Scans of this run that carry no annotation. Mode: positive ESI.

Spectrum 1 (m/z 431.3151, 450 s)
(80.949,8)
(104.071,11)
(143.010,9)
(167.049,20)
(175.147,6)
(226.939,7)
(270.799,6)
(299.682,8)
(302.217,6)
(311.162,7)
(311.301,6)
(312.296,9)
(326.171,9)
(364.204,6)
(365.156,7)
(369.276,7)
(384.107,6)
(389.168,7)
(407.289,12)
(429.125,7)
(429.239,7)
(431.312,100)

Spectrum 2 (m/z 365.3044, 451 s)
(168.035,6)
(251.095,4)
(269.855,5)
(279.102,3)
(295.121,4)
(322.964,3)
(326.063,3)
(326.188,3)
(327.086,3)
(333.269,4)
(342.141,3)
(349.194,3)
(363.076,3)
(363.193,3)
(363.281,5)
(365.300,100)

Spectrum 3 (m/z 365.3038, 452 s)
(247.028,3)
(251.033,2)
(252.876,3)
(310.318,2)
(363.282,5)
(365.303,100)

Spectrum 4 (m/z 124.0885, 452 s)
(80.050,2)
(83.061,5)
(115.970,4)
(124.087,100)

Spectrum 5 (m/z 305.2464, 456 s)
(80.057,6)
(135.114,5)
(178.172,7)
(213.087,4)
(213.242,4)
(214.095,5)
(223.172,6)
(249.148,5)
(263.126,4)
(305.243,100)

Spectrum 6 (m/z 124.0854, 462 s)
(83.060,4)
(85.031,5)
(115.952,4)
(124.088,100)

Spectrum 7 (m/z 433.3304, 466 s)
(147.014,8)
(168.034,5)
(170.020,9)
(184.889,13)
(197.998,7)
(223.131,7)
(226.956,10)
(238.223,9)
(241.033,6)
(242.060,9)
(266.257,6)
(306.794,9)
(349.969,5)
(363.292,6)
(397.143,7)
(411.180,5)
(422.457,6)
(433.329,100)

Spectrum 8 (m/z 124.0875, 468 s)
(83.062,5)
(116.974,6)
(124.087,100)

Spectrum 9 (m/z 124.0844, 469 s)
(83.061,1)
(115.960,3)
(124.087,100)

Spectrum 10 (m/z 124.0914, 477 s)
(83.049,100)
(84.047,88)

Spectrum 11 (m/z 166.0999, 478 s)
(84.042,8)
(84.959,6)
(120.078,8)
(124.062,5)
(124.087,100)
(125.075,8)
(125.089,15)
(149.072,9)
(151.011,5)
(166.099,72)

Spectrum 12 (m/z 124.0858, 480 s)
(83.059,5)
(84.035,6)
(91.895,4)
(116.981,2)
(124.087,100)

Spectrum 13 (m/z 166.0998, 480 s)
(83.064,9)
(124.087,84)
(125.069,5)
(125.092,15)
(126.065,6)
(147.094,6)
(150.083,5)
(166.098,100)

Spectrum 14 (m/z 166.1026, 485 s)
(80.050,9)
(89.063,8)
(107.052,9)
(124.085,100)
(125.071,14)
(126.071,11)
(150.065,5)
(152.009,9)

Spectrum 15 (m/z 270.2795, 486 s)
(85.102,9)
(99.118,4)
(162.062,6)
(170.148,5)
(181.994,5)
(182.017,3)
(207.112,6)
(223.145,3)
(230.143,11)
(243.129,7)
(268.111,4)
(270.277,100)

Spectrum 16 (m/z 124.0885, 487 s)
(123.093,14)
(123.964,2)
(124.032,5)
(124.059,4)
(124.087,100)

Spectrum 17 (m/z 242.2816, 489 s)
(83.086,8)
(85.103,9)
(149.127,6)
(182.070,5)
(200.025,10)
(223.138,7)
(226.211,7)
(242.284,100)

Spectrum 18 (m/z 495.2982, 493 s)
(142.029,4)
(155.072,3)
(184.075,5)
(184.137,3)
(188.896,4)
(219.872,3)
(231.110,3)
(242.187,3)
(244.845,5)
(269.090,5)
(270.321,3)
(284.824,4)
(323.348,3)
(342.794,4)
(354.975,3)
(409.220,4)
(427.198,3)
(475.240,3)
(493.336,4)
(493.387,3)
(493.426,3)
(495.303,100)

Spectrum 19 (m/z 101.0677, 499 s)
(100.113,8)
(100.511,5)
(101.072,100)

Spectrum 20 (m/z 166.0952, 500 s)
(102.969,6)
(107.085,5)
(124.086,100)
(125.071,13)
(126.076,5)
(148.077,4)
(151.016,5)
(164.096,4)
(166.098,60)

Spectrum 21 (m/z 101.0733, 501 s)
(83.087,10)
(99.008,7)
(101.071,100)

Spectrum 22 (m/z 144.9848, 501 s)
(85.041,9)
(104.049,8)
(116.956,4)
(121.943,6)
(121.966,100)
(122.970,4)
(123.963,4)
(131.964,13)
(144.982,18)

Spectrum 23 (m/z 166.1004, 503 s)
(80.947,7)
(84.046,5)
(84.962,6)
(85.049,7)
(97.099,7)
(118.969,5)
(120.080,5)
(123.089,10)
(124.087,100)
(125.075,9)
(148.086,6)
(149.088,14)
(166.097,92)

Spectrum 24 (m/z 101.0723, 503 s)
(82.064,8)
(83.086,9)
(97.011,11)
(101.072,100)

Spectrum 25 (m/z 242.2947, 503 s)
(85.103,100)
(108.082,71)
(113.137,65)
(122.077,35)
(157.087,53)
(184.885,39)
(185.083,35)
(207.131,59)
(218.990,39)

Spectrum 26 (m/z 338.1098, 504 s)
(81.072,15)
(132.984,16)
(157.020,26)
(162.135,14)
(164.879,14)
(168.039,13)
(169.022,13)
(190.905,15)
(193.197,18)
(243.010,13)
(256.105,16)
(259.153,17)
(296.324,14)
(303.284,19)
(308.912,18)
(336.139,19)
(338.108,100)

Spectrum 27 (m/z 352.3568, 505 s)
(93.035,6)
(98.106,6)
(100.075,11)
(101.082,5)
(147.052,5)
(148.087,7)
(149.066,5)
(150.072,8)
(184.071,5)
(211.165,5)
(216.920,10)
(220.071,5)
(223.094,6)
(278.895,5)
(301.185,5)
(302.819,6)
(307.901,5)
(312.329,5)
(316.983,5)
(334.950,6)
(337.145,5)
(352.359,100)

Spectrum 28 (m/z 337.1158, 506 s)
(84.091,86)
(115.150,97)
(134.096,83)
(135.000,55)
(137.120,55)
(159.118,59)
(168.036,90)
(183.032,86)
(196.999,97)
(211.203,100)
(233.024,86)
(240.230,90)
(256.266,59)
(302.867,90)
(311.998,59)
(319.174,90)

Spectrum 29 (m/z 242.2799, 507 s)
(82.947,54)
(95.026,45)
(125.013,50)
(146.073,50)
(181.047,59)
(184.891,100)
(203.130,39)
(226.182,34)

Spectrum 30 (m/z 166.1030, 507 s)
(84.963,9)
(107.968,12)
(123.081,6)
(124.043,10)
(124.087,100)
(125.088,15)
(147.080,7)
(148.085,16)
(149.089,7)
(149.106,6)
(163.088,10)

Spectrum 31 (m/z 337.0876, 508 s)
(133.975,49)
(141.055,44)
(163.148,65)
(169.028,100)
(184.888,60)
(193.119,51)
(198.858,72)
(242.849,42)
(259.131,58)
(266.077,44)
(302.080,60)
(303.157,60)
(317.311,40)
(330.885,58)
(335.183,46)

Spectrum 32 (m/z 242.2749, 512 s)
(85.099,57)
(107.969,59)
(112.052,72)
(145.102,70)
(184.889,100)
(185.096,41)
(197.121,59)
(198.957,46)
(230.866,46)

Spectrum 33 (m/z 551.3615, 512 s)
(115.072,30)
(117.089,69)
(184.885,41)
(186.126,44)
(186.889,26)
(203.125,50)
(215.141,34)
(289.186,28)
(296.263,38)
(298.033,23)
(298.348,100)
(299.355,26)
(331.208,28)
(349.171,25)
(385.739,34)
(423.350,25)
(436.902,46)
(447.308,29)
(526.016,31)
(540.135,25)
(549.439,93)
(549.504,34)

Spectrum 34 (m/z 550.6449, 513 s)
(123.120,26)
(190.903,26)
(212.038,30)
(215.142,31)
(216.922,41)
(221.134,26)
(243.153,26)
(247.824,27)
(267.188,36)
(283.284,47)
(291.186,29)
(296.289,28)
(298.346,100)
(347.044,30)
(371.259,28)
(384.745,80)
(387.224,29)
(437.272,32)
(472.311,35)
(473.089,27)
(545.428,39)
(546.696,31)

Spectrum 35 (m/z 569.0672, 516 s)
(81.033,100)
(157.101,41)
(170.949,35)
(190.906,29)
(226.954,51)
(275.115,27)
(275.196,27)
(282.277,53)
(299.303,37)
(300.283,29)
(314.982,35)
(352.807,28)
(359.209,29)
(373.164,29)
(426.963,38)
(432.011,33)
(443.327,30)
(447.136,32)
(453.796,34)
(496.812,28)
(531.696,33)
(566.334,41)

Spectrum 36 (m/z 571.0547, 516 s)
(90.972,4)
(184.889,7)
(185.888,4)
(190.902,7)
(195.800,6)
(212.095,4)
(215.147,8)
(244.163,5)
(248.159,5)
(273.183,4)
(284.810,8)
(342.774,4)
(346.792,6)
(371.234,7)
(387.237,4)
(524.395,4)
(551.657,4)
(552.980,6)
(562.387,5)
(568.396,6)
(568.559,9)
(571.053,100)

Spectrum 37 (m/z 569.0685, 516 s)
(97.065,29)
(107.947,37)
(133.995,34)
(139.041,40)
(165.106,41)
(169.990,32)
(184.888,46)
(186.127,32)
(194.974,44)
(202.897,30)
(273.191,66)
(282.277,100)
(311.297,34)
(347.786,35)
(362.942,56)
(382.776,45)
(402.720,35)
(406.748,39)
(506.338,33)
(536.450,40)
(545.192,32)
(566.567,40)

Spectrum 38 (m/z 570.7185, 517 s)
(89.060,3)
(99.083,3)
(117.091,6)
(179.068,4)
(190.900,3)
(215.149,5)
(248.169,5)
(267.056,3)
(276.185,3)
(284.820,3)
(285.805,3)
(305.873,4)
(371.786,3)
(409.273,4)
(410.753,3)
(438.792,3)
(467.825,3)
(488.844,3)
(525.920,3)
(568.377,3)
(568.565,4)
(570.719,100)

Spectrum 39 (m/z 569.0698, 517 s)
(80.948,41)
(81.036,42)
(117.096,69)
(141.075,36)
(169.034,38)
(175.130,64)
(186.130,100)
(215.149,42)
(233.175,37)
(244.166,42)
(247.828,66)
(281.190,38)
(282.276,58)
(284.814,86)
(291.215,93)
(300.284,48)
(305.878,47)
(310.313,70)
(329.129,37)
(424.733,70)
(459.294,37)
(563.048,49)

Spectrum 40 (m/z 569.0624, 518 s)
(81.030,100)
(109.098,55)
(117.091,75)
(184.885,68)
(186.121,95)
(215.148,58)
(233.172,65)
(248.161,50)
(254.934,68)
(273.192,70)
(282.279,92)
(284.804,63)
(292.215,72)
(336.928,68)
(352.796,53)
(352.813,50)
(362.915,55)
(391.813,50)
(445.288,63)
(496.828,62)
(549.483,57)
(566.137,58)

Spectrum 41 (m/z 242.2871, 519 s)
(99.119,64)
(100.073,57)
(106.062,68)
(141.084,68)
(142.039,100)
(149.083,68)
(157.094,89)
(184.125,68)
(184.889,79)
(186.065,57)
(198.184,64)
(225.011,82)

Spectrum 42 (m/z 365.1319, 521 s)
(80.949,9)
(83.086,11)
(85.067,10)
(90.974,12)
(128.070,7)
(150.981,8)
(158.972,14)
(162.906,7)
(186.880,7)
(222.972,10)
(223.132,6)
(226.949,13)
(229.229,6)
(243.100,8)
(252.864,9)
(260.929,9)
(309.160,5)
(317.242,6)
(322.808,5)
(362.897,5)
(363.133,6)
(365.137,100)

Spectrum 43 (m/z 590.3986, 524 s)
(81.033,8)
(162.907,7)
(175.127,10)
(184.889,11)
(185.895,8)
(226.952,12)
(244.137,8)
(254.972,9)
(291.228,8)
(311.346,9)
(354.699,8)
(371.247,10)
(530.457,8)
(533.282,8)
(546.656,7)
(554.389,12)
(576.567,23)
(587.460,7)
(587.546,72)
(588.388,16)
(588.550,60)
(590.406,100)

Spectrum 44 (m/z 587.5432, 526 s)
(80.948,19)
(101.097,16)
(117.091,31)
(136.101,13)
(184.886,12)
(208.878,15)
(228.151,16)
(233.187,14)
(281.310,15)
(287.220,11)
(299.139,100)
(300.141,26)
(307.151,11)
(318.271,11)
(418.776,12)
(421.256,14)
(429.281,18)
(438.292,14)
(458.671,14)
(467.300,14)
(545.139,12)
(576.112,21)

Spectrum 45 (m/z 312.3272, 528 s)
(77.004,4)
(83.085,3)
(107.962,3)
(123.116,5)
(149.051,5)
(149.098,3)
(162.999,5)
(168.000,6)
(177.073,4)
(184.877,5)
(197.082,4)
(200.868,7)
(210.121,4)
(217.945,4)
(243.942,3)
(265.210,4)
(270.255,7)
(294.982,4)
(312.325,100)

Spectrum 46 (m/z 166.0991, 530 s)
(80.950,4)
(84.046,4)
(85.043,11)
(107.062,3)
(109.035,7)
(124.087,100)
(125.088,27)
(137.084,3)
(148.083,8)
(149.066,6)
(150.065,8)
(164.117,4)
(166.097,93)

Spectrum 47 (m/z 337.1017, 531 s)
(83.051,3)
(107.958,3)
(169.035,3)
(184.886,2)
(203.895,3)
(256.259,3)
(265.178,3)
(268.961,3)
(274.855,3)
(279.139,3)
(291.887,2)
(335.099,2)
(335.224,3)
(337.104,100)

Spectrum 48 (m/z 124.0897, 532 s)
(79.044,1)
(82.065,1)
(83.059,2)
(84.080,1)
(107.059,1)
(115.969,1)
(124.087,100)

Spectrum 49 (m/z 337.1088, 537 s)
(97.066,76)
(108.079,97)
(111.081,57)
(135.117,65)
(149.990,46)
(170.034,100)
(184.894,49)
(213.118,84)
(226.155,49)
(226.950,73)
(229.032,46)
(236.884,59)
(237.148,51)
(246.889,65)
(261.184,57)
(266.135,54)
(272.875,59)
(280.114,62)
(280.142,73)
(322.187,46)
(335.236,86)
(335.307,76)

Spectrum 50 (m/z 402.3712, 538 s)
(118.061,6)
(119.071,6)
(123.076,9)
(128.953,6)
(132.078,8)
(150.091,18)
(186.895,6)
(190.901,14)
(235.038,6)
(266.082,6)
(287.093,6)
(316.031,6)
(337.056,5)
(378.990,6)
(400.252,7)
(400.320,18)
(402.371,100)

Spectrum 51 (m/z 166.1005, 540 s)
(83.062,6)
(106.902,3)
(120.076,4)
(120.967,3)
(124.043,5)
(124.087,68)
(125.067,5)
(125.092,4)
(148.083,7)
(149.072,3)
(150.032,4)
(150.089,5)
(166.097,100)

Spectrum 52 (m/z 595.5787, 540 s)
(81.033,8)
(108.086,6)
(117.091,9)
(157.124,3)
(175.133,4)
(186.127,7)
(215.145,4)
(224.237,6)
(226.951,5)
(236.237,25)
(237.240,5)
(252.268,4)
(254.246,8)
(264.269,56)
(265.265,9)
(273.190,4)
(282.276,10)
(558.559,8)
(559.568,8)
(576.572,100)
(577.579,43)
(578.577,4)

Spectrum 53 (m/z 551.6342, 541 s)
(80.954,6)
(117.089,3)
(122.976,3)
(190.901,3)
(195.014,3)
(216.927,4)
(220.952,3)
(262.246,4)
(296.274,3)
(298.349,24)
(299.348,3)
(312.266,4)
(313.161,3)
(338.310,3)
(384.732,3)
(419.846,4)
(516.482,4)
(534.499,7)
(548.299,3)
(548.590,4)
(549.763,5)
(551.634,100)

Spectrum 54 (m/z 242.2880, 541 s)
(101.056,7)
(114.982,6)
(133.074,5)
(173.092,4)
(176.102,9)
(183.058,4)
(184.886,10)
(184.983,4)
(195.974,5)
(212.129,4)
(242.285,100)

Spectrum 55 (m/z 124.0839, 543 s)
(82.063,1)
(83.062,3)
(84.066,1)
(98.071,1)
(100.951,1)
(118.899,1)
(124.087,100)

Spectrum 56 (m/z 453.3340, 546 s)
(76.872,5)
(80.946,7)
(111.887,5)
(121.102,4)
(162.906,4)
(175.032,5)
(184.131,8)
(185.890,4)
(187.037,64)
(188.038,14)
(190.900,6)
(199.179,4)
(205.035,5)
(254.014,4)
(285.822,4)
(302.826,5)
(320.854,4)
(377.165,5)
(385.195,7)
(436.419,20)
(437.424,4)
(453.333,100)

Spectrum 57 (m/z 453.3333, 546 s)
(85.102,4)
(100.120,3)
(142.944,3)
(169.032,5)
(185.886,4)
(187.037,81)
(188.017,5)
(188.038,6)
(205.047,6)
(216.922,11)
(218.923,4)
(221.081,3)
(242.846,3)
(270.306,4)
(284.796,5)
(302.826,4)
(372.960,4)
(413.223,3)
(418.401,4)
(437.364,4)
(451.327,4)
(453.333,100)

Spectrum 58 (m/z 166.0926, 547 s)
(123.077,4)
(123.092,5)
(124.088,100)
(125.089,22)

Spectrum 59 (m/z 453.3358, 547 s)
(80.949,5)
(82.951,5)
(90.976,6)
(121.104,5)
(138.131,5)
(187.035,67)
(188.039,9)
(205.047,7)
(216.922,13)
(253.875,5)
(271.315,6)
(284.809,5)
(317.224,5)
(368.992,6)
(369.264,4)
(385.854,5)
(388.846,5)
(414.474,6)
(436.419,5)
(436.437,6)
(437.422,7)
(453.332,100)

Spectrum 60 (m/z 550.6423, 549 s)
(80.948,10)
(90.977,40)
(121.099,11)
(158.104,11)
(158.965,9)
(216.921,13)
(224.222,13)
(225.886,12)
(234.952,11)
(240.971,9)
(246.906,11)
(256.965,15)
(296.337,20)
(298.346,100)
(299.349,14)
(311.945,11)
(346.181,9)
(361.832,11)
(508.959,9)
(535.522,9)
(547.694,12)
(548.475,11)

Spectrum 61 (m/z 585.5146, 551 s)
(76.043,13)
(80.949,67)
(87.046,16)
(98.033,13)
(190.891,14)
(190.924,14)
(282.922,13)
(285.245,100)
(286.246,38)
(299.144,28)
(300.150,19)
(302.829,14)
(316.852,13)
(339.292,74)
(401.210,13)
(425.313,13)
(549.487,50)
(550.518,23)
(582.323,15)
(582.369,35)
(583.399,24)
(583.474,17)

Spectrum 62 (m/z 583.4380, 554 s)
(80.946,19)
(81.030,13)
(87.047,18)
(89.057,11)
(143.084,12)
(237.231,13)
(246.874,13)
(264.268,16)
(285.222,14)
(285.242,13)
(299.139,33)
(310.889,11)
(313.271,17)
(381.253,11)
(402.892,12)
(410.761,11)
(415.219,12)
(476.312,11)
(520.279,12)
(544.190,13)
(559.860,13)
(583.438,100)

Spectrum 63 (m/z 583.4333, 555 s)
(80.948,22)
(90.977,17)
(185.113,11)
(190.903,11)
(200.124,12)
(207.098,10)
(257.209,15)
(265.096,9)
(266.876,11)
(267.183,14)
(271.073,10)
(292.140,9)
(299.143,21)
(313.274,13)
(321.163,10)
(352.796,9)
(384.942,11)
(386.319,11)
(402.241,9)
(559.379,11)
(581.304,22)
(583.434,100)

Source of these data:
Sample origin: Homo sapiens
MS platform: impact
Study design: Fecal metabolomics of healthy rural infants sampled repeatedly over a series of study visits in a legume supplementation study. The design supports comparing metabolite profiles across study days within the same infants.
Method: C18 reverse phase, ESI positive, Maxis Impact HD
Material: feces
Clinical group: healthy
Extract: ethanol-water (9:1)
Time: day 6
Title: Malawi Legume Study
